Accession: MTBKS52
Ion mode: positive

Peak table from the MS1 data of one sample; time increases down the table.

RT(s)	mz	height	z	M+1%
921	207.022	8.1e0	-	-
921	510.506	3.5e1	-	-
921	674.666	2.2e1	-	-
921	667.678	1.4e1	-	-
922	338.344	3.6e1	-	-
922	142.991	3.3e1	-	-
922	491.441	6.1e0	-	-
922	548.517	3.4e1	-	-
922	582.597	2.8e1	-	-
922	591.558	2.3e1	-	-
922	533.476	9.6e0	-	-
923	546.505	2.3e1	-	-
923	537.526	2.3e1	-	-
923	690.678	1.5e1	-	-
923	105.956	1.1e1	-	-
923	706.722	8.1e0	-	-
923	479.430	4.1e0	-	-
923	594.577	3.7e1	-	-
923	560.518	2.6e1	-	-
923	286.910	2.2e1	-	-
923	547.499	1.1e1	-	-
924	245.889	4.3e1	-	-
924	142.995	3.6e1	-	-
924	608.608	3.5e1	-	-
924	494.468	2.4e1	-	-
924	605.563	2.0e1	-	-
924	572.518	2.0e1	-	-
924	102.133	1.7e1	-	-
924	454.795	8.9e0	-	-
924	652.657	2.3e1	-	-
924	539.527	2.2e1	-	-
924	685.615	1.2e1	-	-
924	544.504	1.1e1	-	-
925	582.583	2.6e1	-	-
925	662.647	2.5e1	-	-
925	579.563	2.1e1	-	-
925	600.552	2.0e1	-	-
925	468.447	1.8e1	-	-
925	623.628	1.8e1	-	-
925	156.997	1.8e1	-	-
925	109.518	9.2e0	-	-
925	102.095	9.1e0	-	-
925	772.762	6.1e0	-	-
925	284.917	4.2e1	-	-
925	646.624	2.4e1	-	-
925	498.513	2.2e1	-	-
925	694.598	1.4e1	-	-
925	101.968	1.2e1	-	-
925	147.950	7.1e0	-	-
926	620.617	3.6e1	-	-
926	182.197	1.5e1	-	-
926	102.509	1.1e1	-	-
926	111.777	9.1e0	-	-
926	588.544	2.8e1	-	-
926	482.468	2.4e1	-	-
926	707.699	1.0e1	-	-
926	451.787	8.1e0	-	-
927	604.579	3.1e1	-	-
927	592.584	3.9e1	-	-
927	594.596	3.1e1	-	-
927	715.191	2.2e1	-	-
927	100.955	1.7e1	-	-
927	556.580	1.7e1	-	-
927	241.893	1.6e1	-	-
927	207.024	8.1e0	-	-
928	508.500	2.8e1	-	-
928	103.956	1.8e1	-	-
928	149.031	1.1e1	-	-
928	272.909	5.1e0	-	-
929	580.578	4.2e1	-	-
929	522.509	3.6e1	-	-
929	619.611	2.7e1	-	-
929	638.656	2.3e1	-	-
929	535.514	2.0e1	-	-
929	621.609	1.7e1	-	-
929	687.633	1.6e1	-	-
929	639.170	1.5e1	-	-
929	391.290	1.1e1	-	-
929	113.966	1.0e1	-	-
929	179.000	1.0e1	-	-
929	125.980	8.1e0	-	-
929	633.598	2.3e1	-	-
929	539.542	2.0e1	-	-
929	607.595	1.9e1	-	-
929	686.647	1.8e1	-	-
929	518.467	1.6e1	-	-
929	684.656	1.6e1	-	-
929	313.275	1.4e1	-	-
929	183.965	1.1e1	-	-
930	146.981	3.3e1	-	-
930	678.682	3.0e1	-	-
930	101.510	2.9e1	-	-
930	581.575	2.8e1	-	-
930	688.667	2.2e1	-	-
930	482.478	1.9e1	-	-
930	136.028	1.4e1	-	-
930	338.347	3.5e1	-	-
930	646.614	3.1e1	-	-
930	612.636	1.7e1	-	-
930	693.702	1.1e1	-	-
931	145.961	3.7e1	-	-
931	618.585	3.6e1	-	-
931	588.538	3.6e1	-	-
931	662.671	2.5e1	-	-
931	494.470	2.1e1	-	-
931	627.569	1.3e1	-	-
931	716.680	1.3e1	-	-
931	469.453	8.1e0	-	-
931	490.437	1.4e1	-	-
931	716.718	1.4e1	-	-
931	256.922	1.2e1	-	-
931	545.465	1.1e1	-	-
932	540.549	4.2e1	-	-
932	548.522	3.8e1	-	-
932	636.648	3.3e1	-	-
932	632.613	3.3e1	-	-
932	650.642	2.9e1	-	-
932	138.977	2.2e1	-	-
932	506.474	1.9e1	-	-
932	157.081	8.1e0	-	-
932	105.952	7.1e0	-	-
932	524.518	4.3e1	-	-
932	636.637	3.5e1	1	60
932	644.605	2.8e1	-	-
932	110.019	2.0e1	-	-
932	561.515	1.8e1	-	-
932	113.520	1.1e1	-	-
933	618.597	3.1e1	-	-
933	103.960	1.8e1	-	-
933	167.998	1.0e1	-	-
933	602.560	3.2e1	-	-
934	186.987	3.8e1	-	-
934	574.523	2.7e1	-	-
934	623.623	2.2e1	-	-
934	535.503	1.8e1	-	-
934	533.482	1.4e1	-	-
934	136.020	1.0e1	-	-
934	154.974	5.1e0	-	-
935	146.987	3.0e1	-	-
935	715.202	2.3e1	-	-
935	555.553	2.2e1	-	-
935	493.461	1.3e1	-	-
935	522.506	3.8e1	-	-
935	622.639	3.6e1	-	-
935	546.503	3.2e1	-	-
935	610.630	3.0e1	-	-
935	534.508	3.0e1	-	-
935	630.599	2.5e1	-	-
935	512.516	2.4e1	-	-
935	520.490	2.2e1	-	-
935	666.677	2.1e1	-	-
935	570.596	1.7e1	-	-
935	702.684	1.7e1	-	-
935	507.474	1.4e1	-	-
936	596.617	3.6e1	-	-
936	245.884	3.2e1	-	-
936	648.634	3.0e1	-	-
936	101.507	2.6e1	-	-
936	591.551	2.0e1	-	-
936	631.587	1.8e1	-	-
936	506.472	1.7e1	-	-
936	185.990	1.2e1	-	-
936	442.433	7.1e0	-	-
936	660.630	2.9e1	1	66
936	182.194	1.4e1	-	-
936	101.970	1.3e1	-	-
937	588.552	3.4e1	-	-
937	605.583	2.5e1	-	-
937	670.626	1.7e1	-	-
937	597.606	1.4e1	-	-
937	521.492	1.2e1	-	-
937	429.415	1.0e1	-	-
937	229.156	7.1e0	-	-
937	606.597	3.7e1	-	-
937	689.678	1.3e1	-	-
937	156.992	8.1e0	-	-
937	481.465	8.1e0	-	-
938	662.656	4.2e1	-	-
938	664.672	3.0e1	-	-
938	617.585	2.6e1	-	-
938	589.554	2.4e1	-	-
938	692.704	2.2e1	-	-
938	718.726	1.2e1	-	-
938	114.020	1.1e1	-	-
938	157.089	9.1e0	-	-
938	105.957	7.1e0	-	-
938	512.523	2.9e1	-	-
938	563.536	2.4e1	-	-
938	165.991	2.4e1	-	-
938	612.530	1.4e1	-	-
938	313.910	1.3e1	-	-
938	627.564	1.2e1	-	-
938	531.383	7.1e0	-	-
939	632.620	3.7e1	-	-
939	548.520	3.5e1	-	-
939	510.502	3.5e1	-	-
939	551.523	2.4e1	-	-
939	482.470	2.3e1	-	-
939	549.523	2.2e1	-	-
939	506.466	2.2e1	-	-
